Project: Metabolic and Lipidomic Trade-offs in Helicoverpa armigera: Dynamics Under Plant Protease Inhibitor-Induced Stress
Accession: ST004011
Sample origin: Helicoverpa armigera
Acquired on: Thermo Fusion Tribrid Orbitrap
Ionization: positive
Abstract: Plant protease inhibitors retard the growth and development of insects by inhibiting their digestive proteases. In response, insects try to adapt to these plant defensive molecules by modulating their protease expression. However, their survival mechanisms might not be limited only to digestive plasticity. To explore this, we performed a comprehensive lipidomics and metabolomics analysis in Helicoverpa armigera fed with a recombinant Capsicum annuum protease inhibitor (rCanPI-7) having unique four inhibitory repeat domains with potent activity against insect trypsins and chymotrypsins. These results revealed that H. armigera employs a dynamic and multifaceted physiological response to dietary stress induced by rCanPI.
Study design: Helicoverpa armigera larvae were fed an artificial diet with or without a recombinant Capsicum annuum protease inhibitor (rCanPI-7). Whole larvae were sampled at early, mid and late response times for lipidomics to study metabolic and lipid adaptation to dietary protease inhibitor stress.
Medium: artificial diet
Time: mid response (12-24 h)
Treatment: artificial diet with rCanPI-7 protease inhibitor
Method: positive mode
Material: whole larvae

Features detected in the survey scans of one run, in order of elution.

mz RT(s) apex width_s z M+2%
896.705 860 2.8e6 14 - -
224.191 860 2.6e6 14 2 -
224.442 860 1.6e6 14 - -
880.748 860 1.5e6 10 - -
896.772 861 1.3e9 14 1 -
923.783 861 8.3e6 14 1 -
897.721 861 3.5e6 14 - -
901.785 861 1.4e6 12 - -
224.195 861 1.4e6 12 - -
897.825 863 3.0e6 9 - -
896.719 865 7.0e6 14 1 -
896.730 865 4.6e6 12 1 -
944.830 865 4.0e6 17 - -
780.709 865 1.8e6 14 1 -
806.725 867 1.0e7 10 1 14
906.813 867 1.9e6 15 1 19
922.787 867 1.6e6 10 - -
881.723 867 1.2e6 14 1 -
700.629 870 1.7e8 7 1 9
858.756 870 1.2e8 9 1 19
884.772 870 2.9e7 9 1 18
832.740 870 2.6e7 9 1 16
683.602 870 1.6e7 7 1 8
705.584 870 3.9e6 7 1 -
727.640 870 2.1e6 7 - -
863.712 870 2.0e6 7 - -
820.740 872 7.2e7 10 1 18
794.725 872 1.3e7 7 1 17
921.833 872 7.2e6 10 1 -
851.711 872 2.4e6 7 1 -
703.626 872 2.2e6 9 - -
768.709 872 1.6e6 7 1 -
846.756 873 1.7e8 12 1 -
694.672 873 4.6e6 12 1 13
877.727 875 5.2e6 17 1 -
898.705 875 1.3e6 12 1 -
872.693 875 1.3e6 14 - -
576.508 875 1.3e6 9 - -
898.787 877 1.0e9 15 1 -
872.772 877 9.3e8 15 1 -
873.724 877 2.8e6 14 - -
218.191 877 1.7e6 15 2 -
218.195 877 1.4e6 14 - -
224.699 877 1.3e6 14 - -
224.946 877 1.3e6 14 - -
925.799 879 5.6e6 15 1 15
872.821 879 4.8e6 15 1 -
899.842 879 3.9e6 10 - -
898.745 879 3.4e6 12 - -
924.803 879 3.3e6 15 - -
946.845 879 2.5e6 22 1 -
601.520 879 2.3e6 10 - -
898.720 879 2.3e6 14 1 -
224.695 879 2.1e6 15 2 -
575.504 879 2.1e6 10 - -
872.707 879 1.9e6 14 1 -
903.802 879 1.3e6 12 - -
855.745 879 1.3e6 9 - -
890.849 879 1.3e6 9 - -
881.762 879 1.2e6 14 - -
903.742 882 6.5e6 17 1 -
808.740 884 2.7e6 10 1 -
860.772 885 5.8e7 10 1 17
886.787 885 4.1e7 10 1 22
834.756 885 2.1e7 9 1 15
912.803 885 4.0e6 10 1 -
822.756 889 2.5e7 14 1 -
796.740 889 2.3e6 15 1 -
874.787 890 1.0e9 15 1 -
900.802 890 6.0e8 17 1 -
848.772 890 1.4e8 15 1 -
722.703 890 7.7e6 12 1 -
601.520 890 3.1e6 14 1 -
575.504 890 2.3e6 14 - -
218.695 890 2.0e6 15 - -
218.699 890 1.7e6 15 - -
874.838 892 5.0e6 15 1 -
874.748 896 9.1e6 14 1 -
874.738 896 6.7e6 15 1 -
875.739 896 3.7e6 15 - -
874.723 896 3.0e6 17 1 -
900.735 896 1.8e6 10 1 -
926.819 897 1.3e7 15 1 -
905.757 897 4.5e6 17 1 -
836.772 899 8.7e6 12 1 19
879.742 899 6.1e6 17 1 -
900.750 899 3.4e6 15 1 20
810.757 899 1.2e6 12 1 -
888.803 901 4.0e7 10 1 20
862.788 901 3.3e7 10 1 18
914.818 901 9.9e6 10 1 -
877.856 907 1.6e6 12 - -
876.739 907 1.4e6 31 - -
876.802 909 5.2e8 17 1 -
902.817 909 3.4e8 17 1 -
850.787 909 1.0e8 19 1 17
750.735 909 8.2e6 12 1 15
824.772 909 7.5e6 17 1 18
880.815 909 3.4e6 15 1 -
577.520 909 1.6e6 14 1 -
